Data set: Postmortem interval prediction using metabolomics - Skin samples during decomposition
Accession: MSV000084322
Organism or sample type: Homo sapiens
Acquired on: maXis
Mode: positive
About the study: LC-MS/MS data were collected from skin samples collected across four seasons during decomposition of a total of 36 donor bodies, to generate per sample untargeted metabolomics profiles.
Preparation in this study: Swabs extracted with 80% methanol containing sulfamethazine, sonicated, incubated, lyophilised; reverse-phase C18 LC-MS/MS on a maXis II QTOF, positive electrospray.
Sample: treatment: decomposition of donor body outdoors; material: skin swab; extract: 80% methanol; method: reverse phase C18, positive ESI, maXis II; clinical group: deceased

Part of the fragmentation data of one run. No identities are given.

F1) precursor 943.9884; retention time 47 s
(261.114,7)
(262.116,4)
(319.915,5)
(327.329,3)
(375.115,7)
(442.767,5)
(465.804,4)
(479.716,3)
(642.863,3)
(675.947,6)
(687.691,4)
(691.328,5)
(719.937,4)
(749.911,4)
(829.632,3)
(902.016,4)
(926.799,2)
(927.580,3)
(929.119,3)
(943.998,100)

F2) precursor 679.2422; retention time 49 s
(201.014,3)
(261.108,2)
(291.028,2)
(337.052,11)
(337.101,74)
(338.054,2)
(338.098,5)
(365.137,100)
(366.141,22)
(367.118,4)
(394.235,3)
(424.033,3)
(507.297,2)
(559.100,3)
(602.265,2)
(664.012,2)

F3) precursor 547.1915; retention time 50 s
(167.061,3)
(228.898,2)
(233.077,13)
(234.088,3)
(278.169,2)
(321.925,2)
(336.986,3)
(337.105,100)
(338.110,23)
(339.011,2)
(339.097,3)
(365.093,2)
(403.918,2)
(433.184,3)
(451.967,2)
(472.953,2)

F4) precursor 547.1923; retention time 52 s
(118.085,3)
(191.053,3)
(207.217,4)
(215.905,2)
(231.089,4)
(233.077,25)
(234.082,5)
(259.862,4)
(337.024,10)
(337.103,100)
(337.831,2)
(337.980,3)
(338.023,3)
(338.108,37)
(339.074,4)
(341.952,4)
(348.158,3)
(418.851,3)
(511.080,4)
(537.791,2)
(544.203,3)

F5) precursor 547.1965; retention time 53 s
(217.074,2)
(233.075,15)
(234.050,2)
(234.078,4)
(283.009,4)
(337.022,4)
(337.104,100)
(338.062,3)
(338.109,29)

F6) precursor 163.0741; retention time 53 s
(105.029,33)
(106.032,11)
(109.878,3)
(136.974,12)
(163.078,100)

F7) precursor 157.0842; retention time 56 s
(105.031,17)
(106.992,10)
(132.958,16)
(141.060,14)
(157.083,100)

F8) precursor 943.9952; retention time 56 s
(287.147,7)
(412.970,7)
(465.132,7)
(545.947,7)
(582.024,4)
(628.148,5)
(658.972,4)
(662.094,6)
(669.245,4)
(671.374,7)
(807.954,6)
(937.236,6)
(943.989,100)

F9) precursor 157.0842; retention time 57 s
(105.031,8)
(124.998,6)
(139.052,6)
(144.973,4)
(146.944,6)
(157.085,100)

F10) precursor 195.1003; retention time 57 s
(89.062,27)
(100.983,18)
(133.086,24)
(160.995,20)
(177.112,12)
(195.099,100)

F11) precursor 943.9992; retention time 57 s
(233.069,7)
(278.924,6)
(320.935,8)
(328.775,7)
(337.070,7)
(344.938,5)
(377.876,4)
(435.138,8)
(446.242,5)
(514.913,7)
(521.920,4)
(545.963,5)
(620.978,2)
(657.930,3)
(677.997,7)
(732.973,5)
(789.831,6)
(806.013,7)
(811.109,6)
(828.833,4)
(902.015,3)
(927.846,4)
(931.312,4)
(942.193,3)
(943.996,100)

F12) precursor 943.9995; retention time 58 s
(128.111,4)
(167.021,6)
(167.059,7)
(337.065,6)
(366.143,5)
(368.441,10)
(417.119,3)
(456.781,5)
(546.995,4)
(551.194,7)
(586.936,5)
(613.878,3)
(626.044,6)
(657.890,7)
(660.016,8)
(725.999,5)
(728.004,4)
(747.340,3)
(773.963,5)
(789.987,2)
(808.284,5)
(885.336,7)
(901.975,6)
(943.991,100)

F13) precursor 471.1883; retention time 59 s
(149.061,6)
(157.063,16)
(220.064,5)
(233.076,31)
(234.090,5)
(260.851,5)
(261.083,5)
(261.112,55)
(262.119,12)
(263.076,7)
(292.228,6)
(336.960,7)
(337.048,7)
(337.101,100)
(338.054,3)
(338.108,30)
(341.069,7)
(347.934,6)
(400.106,7)
(402.893,6)
(453.233,3)

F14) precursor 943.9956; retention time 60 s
(181.077,8)
(235.116,3)
(266.322,2)
(285.876,2)
(337.096,8)
(338.106,5)
(357.101,6)
(366.139,5)
(429.051,4)
(512.948,10)
(545.963,5)
(617.029,4)
(637.938,3)
(661.052,5)
(902.038,7)
(940.997,6)
(943.989,100)

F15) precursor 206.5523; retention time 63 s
(105.030,100)
(125.984,12)
(183.013,24)
(188.133,18)

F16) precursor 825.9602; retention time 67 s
(171.949,48)
(239.127,43)
(249.917,46)
(250.922,41)
(266.879,63)
(313.900,22)
(338.891,20)
(339.238,49)
(345.958,24)
(409.941,62)
(431.052,62)
(440.986,16)
(449.861,70)
(469.922,100)
(471.888,43)
(484.970,54)
(511.182,42)
(581.762,32)
(581.876,76)
(581.950,74)
(582.758,43)
(582.883,23)
(584.916,36)
(640.212,18)
(673.951,59)
(680.817,40)
(693.897,33)
(693.952,58)
(751.405,63)
(752.894,37)
(800.713,41)

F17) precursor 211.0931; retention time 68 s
(105.008,11)
(105.032,24)
(123.101,9)
(137.136,7)
(149.028,14)
(149.061,100)
(150.032,9)
(152.030,5)
(161.974,4)
(163.936,9)
(165.051,3)
(166.985,7)
(183.923,10)
(192.906,11)
(209.074,9)
(211.094,17)

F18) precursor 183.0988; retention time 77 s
(126.068,7)
(131.970,9)
(159.959,14)
(165.082,8)
(167.063,11)
(177.978,10)
(183.097,100)

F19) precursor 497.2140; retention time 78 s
(223.090,10)
(224.041,8)
(261.122,4)
(267.774,4)
(309.221,9)
(335.026,3)
(336.180,6)
(336.971,7)
(337.045,12)
(337.107,100)
(337.988,5)
(338.068,4)
(338.107,24)
(339.107,6)
(340.040,5)
(359.900,5)
(365.119,6)
(373.198,10)
(438.947,9)
(465.176,7)
(475.757,3)

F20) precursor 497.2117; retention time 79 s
(158.810,3)
(160.994,6)
(183.100,10)
(259.111,8)
(261.004,4)
(261.118,8)
(295.121,5)
(311.193,9)
(335.289,9)
(337.030,8)
(337.105,100)
(338.062,6)
(338.095,20)
(338.299,2)
(338.394,3)
(339.086,5)
(339.115,5)
(428.072,8)
(432.090,6)
(434.249,3)
(439.734,5)
(479.285,4)
(497.205,8)

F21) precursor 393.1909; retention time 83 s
(183.094,13)
(195.085,15)
(197.013,13)
(217.072,15)
(232.984,13)
(233.013,4)
(233.079,100)
(233.124,14)
(234.049,16)
(234.079,11)
(303.087,9)
(311.054,11)
(327.176,14)
(345.900,5)
(352.193,12)

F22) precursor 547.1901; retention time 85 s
(149.166,2)
(160.978,7)
(205.080,5)
(213.009,8)
(233.040,6)
(233.078,14)
(234.081,3)
(250.023,2)
(295.040,5)
(337.045,8)
(337.102,100)
(338.055,3)
(338.101,25)
(339.119,6)
(346.181,3)
(403.093,6)
(476.890,4)
(526.213,3)

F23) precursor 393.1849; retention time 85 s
(121.018,8)
(139.075,11)
(185.102,9)
(233.025,14)
(233.082,100)
(234.085,13)
(235.053,11)
(253.054,7)
(257.043,11)
(305.113,12)
(329.176,20)
(345.197,11)
(347.207,11)
(365.202,8)
(385.261,7)

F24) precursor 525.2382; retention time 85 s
(211.063,9)
(212.956,7)
(229.070,8)
(243.072,6)
(260.972,6)
(267.067,6)
(285.016,11)
(342.044,3)
(365.082,25)
(365.129,100)
(366.096,7)
(366.130,35)
(370.118,4)
(371.992,4)
(382.044,4)
(389.162,8)
(463.209,8)
(505.140,7)

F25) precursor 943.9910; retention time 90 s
(233.072,54)
(247.895,42)
(329.133,50)
(330.975,60)
(433.845,40)
(520.770,33)
(575.237,47)
(595.857,28)
(658.885,19)
(668.871,39)
(677.935,54)
(687.090,50)
(690.121,20)
(696.915,29)
(725.118,34)
(902.026,100)
(930.103,14)

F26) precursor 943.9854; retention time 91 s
(306.859,3)
(392.935,10)
(420.803,3)
(524.953,6)
(545.039,11)
(551.020,7)
(565.965,7)
(661.523,4)
(663.346,10)
(693.209,6)
(943.981,100)

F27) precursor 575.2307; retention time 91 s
(233.078,16)
(259.106,11)
(261.065,4)
(261.106,62)
(261.245,5)
(262.117,11)
(305.015,11)
(337.043,11)
(337.106,100)
(338.094,33)
(339.111,10)
(339.230,14)
(365.123,60)
(365.211,9)
(366.089,11)
(366.142,13)
(371.049,5)
(413.264,9)
(513.146,8)
(573.107,7)

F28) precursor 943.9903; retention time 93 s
(251.134,100)
(437.417,18)
(466.048,59)
(495.282,66)
(548.044,47)
(589.946,66)
(677.916,73)
(687.173,68)
(738.717,50)
(941.871,35)

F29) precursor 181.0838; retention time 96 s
(113.966,7)
(141.946,3)
(159.966,11)
(181.082,100)

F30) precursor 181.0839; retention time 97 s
(164.036,6)
(177.985,6)
(181.084,100)

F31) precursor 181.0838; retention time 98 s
(115.996,5)
(130.978,6)
(154.987,5)
(159.970,5)
(162.074,4)
(163.018,4)
(181.083,100)

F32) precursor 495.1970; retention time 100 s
(181.061,9)
(205.073,7)
(238.994,12)
(292.926,7)
(319.223,8)
(335.184,11)
(335.690,3)
(335.942,2)
(336.744,6)
(336.891,3)
(336.988,7)
(337.059,22)
(337.104,100)
(338.101,34)
(338.128,18)
(345.091,4)
(356.167,5)
(476.003,3)

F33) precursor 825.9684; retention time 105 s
(245.943,10)
(250.917,8)
(263.893,16)
(266.887,13)
(320.922,14)
(335.913,10)
(337.853,5)
(339.932,10)
(347.938,7)
(359.902,11)
(365.080,9)
(373.926,12)
(387.870,4)
(388.992,6)
(441.879,9)
(470.944,10)
(471.906,9)
(482.339,4)
(487.876,8)
(511.112,11)
(511.207,9)
(555.036,15)
(561.846,8)
(563.959,4)
(582.917,7)
(583.954,9)
(653.652,9)
(654.980,9)
(695.937,9)
(744.752,8)
(823.026,8)
(825.961,100)

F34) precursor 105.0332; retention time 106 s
(104.908,21)
(105.017,49)
(105.032,100)

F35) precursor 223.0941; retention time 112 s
(135.643,8)
(210.830,4)
(223.092,100)

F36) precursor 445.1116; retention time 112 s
(182.021,18)
(188.981,14)
(198.894,13)
(201.006,12)
(223.080,14)
(233.079,100)
(234.077,40)
(251.062,12)
(261.114,21)
(293.032,12)
(293.064,13)
(327.089,22)
(345.253,15)
(443.193,12)
(443.330,32)

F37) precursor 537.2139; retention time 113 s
(181.073,4)
(186.993,8)
(223.093,4)
(225.049,4)
(225.087,9)
(225.113,27)
(228.904,6)
(261.074,6)
(265.233,5)
(266.987,8)
(273.072,5)
(281.147,4)
(299.180,5)
(303.087,10)
(321.222,6)
(334.099,3)
(336.113,5)
(337.106,100)
(338.108,21)
(339.112,7)
(365.122,5)
(365.156,3)
(366.122,5)
(409.079,2)
(415.030,2)
(423.123,8)
(440.023,5)
(481.052,2)
(535.082,3)
(535.130,5)
(535.191,6)

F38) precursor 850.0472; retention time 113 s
(140.040,15)
(177.005,21)
(212.925,19)
(227.924,23)
(282.931,11)
(292.095,13)
(299.940,18)
(319.924,20)
(344.928,21)
(365.107,18)
(399.110,16)
(400.065,23)
(431.946,13)
(445.104,12)
(535.186,13)
(559.025,14)
(563.940,16)
(591.089,13)
(675.959,26)
(675.990,22)
(696.982,17)
(775.200,14)
(806.763,14)
(807.367,11)
(807.690,14)
(807.754,21)
(807.836,14)
(807.955,39)
(808.007,100)
(808.964,34)
(809.010,17)
(810.001,18)
(814.129,21)
(847.272,22)
(847.915,14)
(850.058,61)

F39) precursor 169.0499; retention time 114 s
(109.015,56)
(109.032,100)
(123.077,58)
(125.988,16)
(151.062,65)

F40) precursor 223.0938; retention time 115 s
(146.941,2)
(159.974,5)
(162.936,6)
(180.102,1)
(205.082,9)
(207.117,4)
(223.094,100)
